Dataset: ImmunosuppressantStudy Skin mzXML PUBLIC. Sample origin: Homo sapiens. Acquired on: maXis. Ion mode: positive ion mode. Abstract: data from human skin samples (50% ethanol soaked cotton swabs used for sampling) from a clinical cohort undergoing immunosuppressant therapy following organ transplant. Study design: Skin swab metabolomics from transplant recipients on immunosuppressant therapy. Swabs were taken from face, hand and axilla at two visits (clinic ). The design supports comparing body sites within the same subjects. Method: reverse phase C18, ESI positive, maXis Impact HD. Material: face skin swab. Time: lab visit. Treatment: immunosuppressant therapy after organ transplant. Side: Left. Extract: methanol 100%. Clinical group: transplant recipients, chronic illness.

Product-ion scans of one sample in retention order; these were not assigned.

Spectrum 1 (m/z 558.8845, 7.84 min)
+ (below 5%):
133.0858
++ (5-20%):
312.2976
+++ (above 20% of base peak):
311.2948

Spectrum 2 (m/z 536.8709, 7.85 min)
+ (below 5%):
133.0859
++ (5-20%):
312.2980
+++ (above 20% of base peak):
311.2948

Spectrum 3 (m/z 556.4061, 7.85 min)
+ (below 5%):
89.0601,177.1117,313.3008
++ (5-20%):
133.0864
+++ (above 20% of base peak):
311.2946,312.2975

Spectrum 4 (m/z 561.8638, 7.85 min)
+ (below 5%):
133.0876,313.2992,377.2168,177.1113,421.2408,333.1878,89.0606
+++ (above 20% of base peak):
311.2943,561.8618,312.2976

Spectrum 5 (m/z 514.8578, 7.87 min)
+ (below 5%):
313.3008,377.2138
++ (5-20%):
312.2978
+++ (above 20% of base peak):
311.2946

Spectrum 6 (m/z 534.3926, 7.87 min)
+ (below 5%):
133.0852,177.1126,95.0871,313.2995,109.1024
++ (5-20%):
312.2979
+++ (above 20% of base peak):
311.2943

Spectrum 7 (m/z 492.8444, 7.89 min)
+ (below 5%):
133.0871,313.3019,95.0860
+++ (above 20% of base peak):
311.2946,312.2972

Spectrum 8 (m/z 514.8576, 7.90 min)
+ (below 5%):
95.0870,313.2992,89.0610,333.1874,377.2151
++ (5-20%):
133.0866
+++ (above 20% of base peak):
311.2940,312.2973

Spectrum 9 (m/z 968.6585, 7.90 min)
+ (below 5%):
313.3008,964.7004,283.2638
++ (5-20%):
311.2943,312.2986
+++ (above 20% of base peak):
968.6581

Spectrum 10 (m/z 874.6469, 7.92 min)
+ (below 5%):
177.1120
++ (5-20%):
312.2981,874.6456,133.0863
+++ (above 20% of base peak):
311.2955

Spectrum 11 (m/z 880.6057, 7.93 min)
+ (below 5%):
311.2944,312.2980,313.3005
+++ (above 20% of base peak):
880.6061

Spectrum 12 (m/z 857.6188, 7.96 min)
+ (below 5%):
177.1108,854.5494,313.3005,853.5451,855.5561,285.2651,166.0971,195.1262
++ (5-20%):
791.5478,284.2655,133.0871,792.5499
+++ (above 20% of base peak):
311.2942,283.2620,312.2961

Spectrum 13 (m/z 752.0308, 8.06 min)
+ (below 5%):
311.2944,133.0854,377.2132,285.2664,177.1113,749.4761,333.1860,421.2356,281.2444
++ (5-20%):
284.2655
+++ (above 20% of base peak):
283.2619

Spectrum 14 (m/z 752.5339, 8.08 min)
+ (below 5%):
377.2129,133.0849,177.1107,285.2668,333.1862,239.2347
++ (5-20%):
311.2925
+++ (above 20% of base peak):
283.2622,284.2652

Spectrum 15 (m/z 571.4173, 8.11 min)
+ (below 5%):
95.0874,271.1332,287.2094,79.0575,124.0805,148.9342,161.0934
++ (5-20%):
283.2634,568.3700,145.0999,151.1148,165.0938,249.1155,311.1546,135.0793,205.1238,287.1570,312.2887,137.0911,176.0948,180.0837,93.0641,95.1116,121.1028,291.2804,141.1262,149.0557,149.1299,197.1148,137.0631,262.1132,457.3468,494.3472,515.3314
+++ (above 20% of base peak):
571.4186,317.1703

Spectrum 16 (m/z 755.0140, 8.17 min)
+ (below 5%):
285.2697,255.2312,333.1871,177.1144,421.2394,312.2967,752.5392,419.2246,752.0270
++ (5-20%):
311.2941,133.0866,377.2154
+++ (above 20% of base peak):
283.2632,755.0132,284.2662

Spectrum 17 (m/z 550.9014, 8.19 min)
+++ (above 20% of base peak):
173.1525,371.2380,549.3760,115.1128,427.2905,159.1175,545.3627,311.2158,195.1015,175.1361,139.0775,196.1230,273.1595,111.0475,494.3459,505.3307,447.2889

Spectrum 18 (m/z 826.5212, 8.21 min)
+ (below 5%):
89.0618,485.3020,421.2371,259.1769,334.1971,377.2141,802.4736,117.0917,188.1039,333.1868,727.4070,325.3156,515.3144,727.2578,419.2032,683.3843,115.0735,557.3589,616.3615,283.1723,243.1169,551.3023,824.1796,196.1273,375.1933,507.2790
++ (5-20%):
284.2646,311.2952,133.0859,309.2756,285.2696,95.0853,199.0949,312.2959,177.1130
+++ (above 20% of base peak):
283.2617

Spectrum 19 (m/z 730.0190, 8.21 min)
+ (below 5%):
311.2931,377.2141,133.0849,340.3282,285.2685,255.2296,177.1120
++ (5-20%):
339.3241
+++ (above 20% of base peak):
283.2622,284.2654

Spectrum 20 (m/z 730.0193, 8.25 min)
+ (below 5%):
311.2937,339.3235,255.2308,133.0856,377.2149,239.2361,177.1117
+++ (above 20% of base peak):
283.2625,284.2654

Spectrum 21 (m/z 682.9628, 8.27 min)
+ (below 5%):
89.0607,551.3226,421.2390,284.2669,87.0450,495.2654,679.4744,333.1852,377.2127,552.3297,496.2704,608.3917,227.1257,411.2325,175.0962,457.2765,191.1134,312.3008,483.3681,607.3811,163.1447
++ (5-20%):
283.2625,311.2938,177.1127,133.0846,341.3302
+++ (above 20% of base peak):
339.3249,340.3289

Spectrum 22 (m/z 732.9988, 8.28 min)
+ (below 5%):
377.2132,311.2937,285.2672,421.2407,255.2309,333.1886
+++ (above 20% of base peak):
283.2628,733.0010,284.2654

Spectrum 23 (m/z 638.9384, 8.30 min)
+ (below 5%):
89.0609,283.2614,177.1130,421.2376,283.1758,377.2149,333.1924
++ (5-20%):
311.2933,341.3310,133.0868
+++ (above 20% of base peak):
339.3258,340.3290

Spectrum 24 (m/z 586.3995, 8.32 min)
++ (5-20%):
584.4138,167.1108,149.0964,284.2654,233.1125,293.1739,584.8862,295.1598,423.3658,439.7985,421.2450,248.2118,104.0461,124.0742,261.1539,319.2375,235.1257,307.1938,111.0833,121.1042,121.1283,399.3371,411.3570,479.2735,544.3556,377.2198,151.1101,261.2022,311.2795
+++ (above 20% of base peak):
339.3250,582.9027,583.4070,583.9089,283.2635,340.3297,333.1681

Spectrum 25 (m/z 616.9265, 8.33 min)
+ (below 5%):
177.1132,89.0604,283.2628,221.1403,410.3554,615.4237,377.2130,427.3613,335.1827
++ (5-20%):
341.3315,333.1687,133.0858
+++ (above 20% of base peak):
339.3262,340.3294

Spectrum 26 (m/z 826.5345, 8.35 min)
++ (5-20%):
284.2655,133.0878,177.1134,377.2142,199.0974,227.1292,232.1303,421.2416,195.1066,109.0989,89.0604,507.2762,413.2590,467.3630,239.2359,312.2983,481.3461,285.2660,338.3372,124.0849,197.0704,823.0668,283.1762,333.1920,711.0108,811.2397,313.3029,668.3998,664.6797,704.3781,95.0838,102.0709,215.1211,237.2230
+++ (above 20% of base peak):
283.2629,311.2945

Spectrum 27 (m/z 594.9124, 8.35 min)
+ (below 5%):
593.4017,377.2084,95.0852,177.1138,569.3118,97.1011,592.4271,91.0561,101.0594,243.1172,311.2285,421.2404,89.0593,121.1011,107.0850,592.3895,339.9716,471.2918,88.0578,283.2615,411.3574,591.8792,591.4025,591.7029
++ (5-20%):
311.2927,341.3333,133.0886
+++ (above 20% of base peak):
339.3252,340.3282

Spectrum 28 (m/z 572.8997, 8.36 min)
+ (below 5%):
133.0868,341.3305,569.3148,377.2135,317.1714,429.2827,421.2391
+++ (above 20% of base peak):
339.3259,340.3280

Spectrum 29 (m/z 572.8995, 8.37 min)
+ (below 5%):
109.1032,317.1757,123.1210,369.2609,421.2365,193.1204,311.2180,177.1115,524.3352,115.1122,529.3221,221.1339,341.2957,371.2396,387.2649
++ (5-20%):
341.3313,133.0863
+++ (above 20% of base peak):
339.3245,340.3277

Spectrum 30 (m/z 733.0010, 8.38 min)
+ (below 5%):
377.2168,311.2919,255.2315,285.2695,421.2397,177.1136
+++ (above 20% of base peak):
283.2631,733.0016,284.2656
